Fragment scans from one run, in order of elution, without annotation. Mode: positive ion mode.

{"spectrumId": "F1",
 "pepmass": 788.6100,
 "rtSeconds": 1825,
 "moz": [133.0888, 291.2556, 316.1233, 347.2778, 357.1367, 363.2846, 367.2847, 382.0840, 423.2971, 449.5045, 525.3657, 536.2218, 542.1593, 609.3270, 755.5765, 772.5777, 775.5640, 788.6096],
 "ab": [7, 8, 9, 10, 13, 8, 7, 7, 7, 7, 13, 7, 7, 7, 8, 22, 12, 100]}

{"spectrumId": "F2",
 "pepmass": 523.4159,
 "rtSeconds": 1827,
 "moz": [109.0988, 121.0945, 270.0716, 270.3185, 271.0765, 283.2633, 284.2651, 288.0853, 289.0850, 305.2512, 327.2040, 345.0705, 473.3475, 491.3742, 520.1736, 520.5863, 521.1854, 521.5840],
 "ab": [15, 9, 43, 10, 21, 17, 13, 49, 21, 10, 18, 10, 22, 19, 13, 71, 52, 100]}

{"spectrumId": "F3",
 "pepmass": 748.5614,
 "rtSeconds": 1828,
 "moz": [121.0961, 131.0941, 269.1762, 287.2386, 291.2539, 325.2597, 331.2539, 336.2475, 337.1995, 355.2093, 423.3148, 481.3684, 539.3942, 613.3946, 731.5307, 732.5457, 746.5377, 748.5526],
 "ab": [5, 6, 6, 6, 7, 7, 5, 5, 9, 6, 7, 8, 10, 9, 24, 5, 16, 100]}

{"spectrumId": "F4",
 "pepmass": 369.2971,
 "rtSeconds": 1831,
 "moz": [95.0848, 101.0525, 105.0617, 109.1342, 265.2037, 275.2154, 307.2988, 322.3275, 335.2937, 367.4203, 369.2952],
 "ab": [1, 1, 1, 1, 1, 1, 1, 1, 1, 1, 100]}

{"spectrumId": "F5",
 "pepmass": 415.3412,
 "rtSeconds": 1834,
 "moz": [95.0795, 105.0681, 145.1127, 258.1783, 259.1973, 277.2137, 288.0865, 295.2298, 299.2525, 302.0999, 344.1436, 347.2925, 353.3267, 365.3009, 366.3083, 379.3154, 398.2928, 413.3177],
 "ab": [7, 11, 7, 7, 10, 85, 8, 36, 8, 100, 7, 12, 13, 30, 10, 18, 10, 74]}

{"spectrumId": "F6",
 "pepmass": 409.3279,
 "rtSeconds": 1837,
 "moz": [133.0851, 285.2764, 391.3389, 392.3459, 409.3278],
 "ab": [15, 6, 100, 25, 50]}

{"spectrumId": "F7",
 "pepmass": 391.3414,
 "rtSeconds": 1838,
 "moz": [89.0571, 95.0789, 101.0603, 112.0777, 118.0638, 133.0856, 262.1713, 272.0480, 285.2716, 333.1786, 333.3022, 335.1687, 347.2836, 349.3062, 359.3011, 359.4169, 372.2181, 389.3046],
 "ab": [38, 20, 53, 27, 28, 100, 31, 26, 21, 37, 17, 19, 30, 77, 16, 30, 10, 59]}

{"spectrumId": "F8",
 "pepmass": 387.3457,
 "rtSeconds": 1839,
 "moz": [95.0837, 96.0955, 97.0967, 105.0662, 109.0951, 111.1205, 121.0969, 136.1144, 151.0866, 221.1953, 263.2329, 264.2359, 273.2528, 281.2429, 299.2552, 305.2421, 371.2225, 385.2671],
 "ab": [36, 15, 18, 36, 31, 27, 13, 13, 12, 11, 69, 20, 11, 62, 100, 12, 12, 38]}

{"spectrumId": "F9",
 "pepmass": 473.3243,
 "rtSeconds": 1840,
 "moz": [96.0821, 105.0789, 107.0956, 108.0879, 109.0592, 118.0643, 130.1696, 133.1096, 263.2344, 277.1991, 297.2724, 300.0846, 306.1042, 315.1631, 329.2489, 408.1743, 471.3321, 473.3287],
 "ab": [4, 5, 3, 3, 4, 4, 3, 4, 9, 4, 4, 4, 3, 4, 3, 4, 12, 100]}

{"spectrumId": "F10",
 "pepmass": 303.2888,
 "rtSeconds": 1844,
 "moz": [97.0552, 107.0799, 108.0728, 301.1367],
 "ab": [41, 100, 33, 24]}

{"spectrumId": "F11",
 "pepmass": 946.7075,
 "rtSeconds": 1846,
 "moz": [97.0561, 99.0788, 113.0557, 115.0735, 117.0857, 130.0396, 131.0695, 331.2195, 365.0903, 369.2547, 370.2936, 409.3208, 449.3482, 507.2391, 659.5360, 680.4795, 700.4621, 931.6688],
 "ab": [54, 49, 62, 100, 65, 62, 68, 63, 51, 52, 46, 84, 44, 61, 51, 44, 56, 58]}

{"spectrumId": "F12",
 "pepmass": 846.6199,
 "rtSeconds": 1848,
 "moz": [125.0929, 130.0430, 133.0795, 283.2616, 284.2642, 300.2323, 308.2552, 314.8074, 338.1521, 341.7638, 350.7555, 380.7683, 394.7942, 619.7350, 658.1752, 683.9650, 794.5468, 846.6194],
 "ab": [8, 11, 17, 100, 44, 8, 12, 8, 8, 8, 8, 10, 8, 9, 8, 8, 9, 21]}

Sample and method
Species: Bacteria (unidentified marine isolate)
Mass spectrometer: micrOTOF-Q II
Sample: medium: A1 liquid medium; material: bacterial culture extract; insecticidal activity class: C; method: C18 reverse phase, ESI positive, micrOTOF-Q II; extract: ethyl acetate
Title: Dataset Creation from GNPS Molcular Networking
